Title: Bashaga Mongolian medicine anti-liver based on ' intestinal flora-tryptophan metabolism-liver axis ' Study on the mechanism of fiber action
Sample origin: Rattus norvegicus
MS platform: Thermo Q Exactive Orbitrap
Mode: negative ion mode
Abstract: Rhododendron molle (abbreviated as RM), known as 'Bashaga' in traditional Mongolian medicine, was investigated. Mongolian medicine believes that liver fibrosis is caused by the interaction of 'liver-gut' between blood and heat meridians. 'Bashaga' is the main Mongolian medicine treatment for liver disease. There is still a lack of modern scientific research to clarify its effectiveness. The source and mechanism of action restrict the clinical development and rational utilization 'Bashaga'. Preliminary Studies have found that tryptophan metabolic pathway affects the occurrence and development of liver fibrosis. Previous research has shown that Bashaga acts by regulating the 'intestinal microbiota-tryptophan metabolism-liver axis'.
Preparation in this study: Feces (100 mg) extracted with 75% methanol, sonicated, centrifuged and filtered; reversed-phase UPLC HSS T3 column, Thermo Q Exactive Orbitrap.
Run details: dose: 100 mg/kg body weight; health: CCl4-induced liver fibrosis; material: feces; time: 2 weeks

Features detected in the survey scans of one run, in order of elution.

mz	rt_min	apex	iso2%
307.8556	0.20	2.3e5	-
324.8457	0.20	1.2e5	-
197.9056	0.52	5.0e4	-
116.9229	0.60	4.6e4	-
249.9064	0.63	3.2e4	-
116.9238	0.70	4.4e4	-
420.8137	0.81	4.5e4	-
248.8933	0.85	3.9e4	-
226.9086	0.88	1.0e5	-
393.7952	0.92	6.2e4	-
246.8950	0.92	5.8e4	-
127.8689	0.96	1.8e5	-
163.9277	0.96	1.3e5	-
146.9374	1.07	5.5e5	-
102.9474	1.07	1.4e5	-
247.8987	1.10	1.3e5	-
153.8674	1.10	1.2e5	-
279.9448	1.13	3.5e5	-
420.9196	1.13	2.6e5	-
321.8980	1.13	2.4e5	-
323.9290	1.13	2.1e5	-
338.8887	1.13	1.9e5	-
314.8610	1.13	1.9e5	-
405.8637	1.13	1.7e5	-
277.9032	1.13	1.5e5	-
136.9387	1.13	1.1e5	-
156.9074	1.13	1.0e5	-
323.8987	1.13	1.0e5	-
265.8771	1.13	9.4e4	-
185.9029	1.13	6.4e4	-
247.9107	1.13	5.9e4	-
488.9020	1.17	5.8e5	-
279.9201	1.17	5.8e5	-
389.8861	1.17	5.2e5	-
322.9165	1.17	4.9e5	-
418.8921	1.17	4.7e5	55
270.9431	1.17	4.5e5	-
427.9199	1.17	4.4e5	-
360.9411	1.17	4.2e5	-
156.9618	1.17	4.0e5	-
280.9413	1.17	3.5e5	-
278.9148	1.17	2.3e5	-
231.9156	1.17	1.1e5	-
165.9387	1.17	1.0e5	-
276.9536	1.20	5.9e5	-
298.8834	1.20	5.5e5	-
359.9451	1.20	4.4e5	-
428.9160	1.20	3.8e5	-
131.9832	1.20	3.8e5	-
316.8938	1.20	3.2e5	-
230.9082	1.20	3.1e5	-
293.9439	1.20	3.0e5	-
421.9046	1.20	2.5e5	-
299.8840	1.20	2.1e5	-
384.9233	1.20	1.9e5	-
131.9776	1.20	1.6e5	-
256.9637	1.20	1.5e5	-
286.9208	1.20	1.5e5	-
304.9150	1.20	1.4e5	-
216.9685	1.20	1.4e5	-
428.8409	1.20	1.3e5	-
414.8616	1.20	1.3e5	-
186.9726	1.20	1.1e5	-
320.8860	1.20	9.4e4	-
294.8797	1.20	8.6e4	-
178.9480	1.20	7.8e4	-
304.9079	1.24	6.1e5	30
146.9601	1.24	5.1e5	-
164.9628	1.24	4.6e5	-
281.9174	1.24	3.6e5	-
148.9485	1.24	3.1e5	-
344.8890	1.24	2.7e5	-
148.9679	1.24	2.5e5	-
184.9024	1.24	2.5e5	-
276.9138	1.24	2.2e5	-
147.9725	1.24	1.9e5	-
310.9337	1.24	1.9e5	-
164.9339	1.24	1.7e5	-
150.9458	1.24	1.4e5	-
422.8857	1.24	1.3e5	-
266.9245	1.24	1.2e5	-
293.9041	1.24	1.2e5	-
590.9011	1.24	1.1e5	-
197.8889	1.24	1.0e5	-
308.9052	1.24	9.6e4	-
315.8735	1.24	9.5e4	-
303.9117	1.24	7.0e4	-
153.8989	1.24	6.8e4	-
317.9169	1.24	6.4e4	-
200.9733	1.24	5.7e4	-
526.8433	1.24	5.3e4	-
493.9112	1.24	5.1e4	-
102.9873	1.24	5.0e4	-
272.8382	1.24	3.8e4	-
225.8966	1.27	6.4e5	-
197.9015	1.27	5.9e5	-
373.0585	1.27	5.0e5	-
122.8929	1.27	4.8e5	-
173.9252	1.27	4.7e5	-
116.9196	1.27	4.6e5	-
470.9036	1.27	3.9e5	-
129.9351	1.27	3.8e5	-
426.9315	1.27	3.6e5	-
356.9234	1.27	3.6e5	-
100.9322	1.27	3.3e5	-
136.8904	1.27	3.1e5	-
454.9264	1.27	2.8e5	-
476.9201	1.27	2.6e5	-
457.8737	1.27	2.4e5	-
123.9007	1.27	2.2e5	-
145.9297	1.27	1.6e5	-
113.9249	1.27	1.6e5	-
117.9178	1.27	1.4e5	-
276.0683	1.27	1.3e5	-
180.8986	1.27	1.1e5	-
232.9230	1.27	8.9e4	-
412.8775	1.27	8.8e4	-
133.9223	1.27	8.8e4	-
275.0561	1.27	6.8e4	-
164.9262	1.27	5.5e4	-
248.9600	1.31	6.2e5	-
235.9256	1.31	5.5e5	-
492.8955	1.31	5.0e5	-
311.9434	1.31	4.8e5	-
242.9395	1.31	4.8e5	-
395.9047	1.31	4.6e5	-
411.8797	1.31	4.6e5	-
264.9342	1.31	4.4e5	-
128.9583	1.31	3.8e5	-
326.9023	1.31	3.5e5	-
508.8697	1.31	3.4e5	-
296.9506	1.31	3.3e5	-
379.9308	1.31	2.8e5	-
178.9767	1.31	2.6e5	-
427.8540	1.31	2.5e5	-
242.9437	1.31	2.3e5	-
343.8927	1.31	2.2e5	-
145.0971	1.31	1.7e5	-
216.9365	1.31	1.3e5	-
213.0850	1.31	1.1e5	-
463.8928	1.31	9.9e4	-
336.8519	1.31	9.6e4	-
265.9503	1.31	8.7e4	-
118.9649	1.31	5.1e4	-
233.9304	1.31	4.7e4	-
136.8619	1.31	4.2e4	-
190.9276	1.35	4.2e5	-
154.0611	1.35	1.8e5	-
336.0532	1.35	1.7e5	-
184.9151	1.35	1.0e5	-
192.9281	1.35	9.3e4	-
200.9645	1.35	6.8e4	-
205.9148	1.35	5.8e4	-
168.0768	1.35	3.8e4	-
209.1401	1.38	9.6e4	-
291.0286	1.38	5.6e4	-
198.9357	1.38	5.1e4	-
291.1561	1.38	4.3e4	-
307.8560	1.38	3.9e4	-
183.9124	1.42	2.7e5	-
239.9027	1.42	2.5e5	-
162.9389	1.42	1.7e5	-
154.9463	1.42	1.4e5	-
172.9570	1.42	1.3e5	-
201.9054	1.42	1.0e5	-
412.1335	1.42	4.5e4	-
289.1404	1.46	5.6e5	-
124.0061	1.46	4.8e5	-
390.1517	1.46	2.2e5	-
145.0607	1.46	1.8e5	-
177.9022	1.46	1.5e5	-
119.9457	1.46	1.1e5	-
181.8966	1.46	1.0e5	-
233.9703	1.46	7.8e4	-
216.0442	1.46	6.1e4	-
259.1199	1.46	5.2e4	-
253.1305	1.46	3.9e4	-
263.0884	1.46	3.0e4	-
221.8418	1.49	6.6e5	-
118.0496	1.49	5.2e5	-
168.0268	1.49	4.9e5	-
231.0229	1.49	4.6e5	-
135.8936	1.49	4.2e5	-
273.0380	1.49	3.7e5	-
164.8350	1.49	3.5e5	-
315.0808	1.49	3.2e5	-
317.1464	1.49	3.0e5	-
355.1179	1.49	2.9e5	-
204.0037	1.49	2.7e5	-
194.9050	1.49	2.6e5	-
241.0114	1.49	2.6e5	-
122.8929	1.49	2.6e5	-
187.8600	1.49	2.5e5	-
141.8669	1.49	2.4e5	-
157.8616	1.49	2.3e5	-
125.8719	1.49	2.1e5	-
143.8640	1.49	1.6e5	-
154.8676	1.49	1.6e5	-
231.0105	1.49	1.5e5	-
137.8906	1.49	1.5e5	-
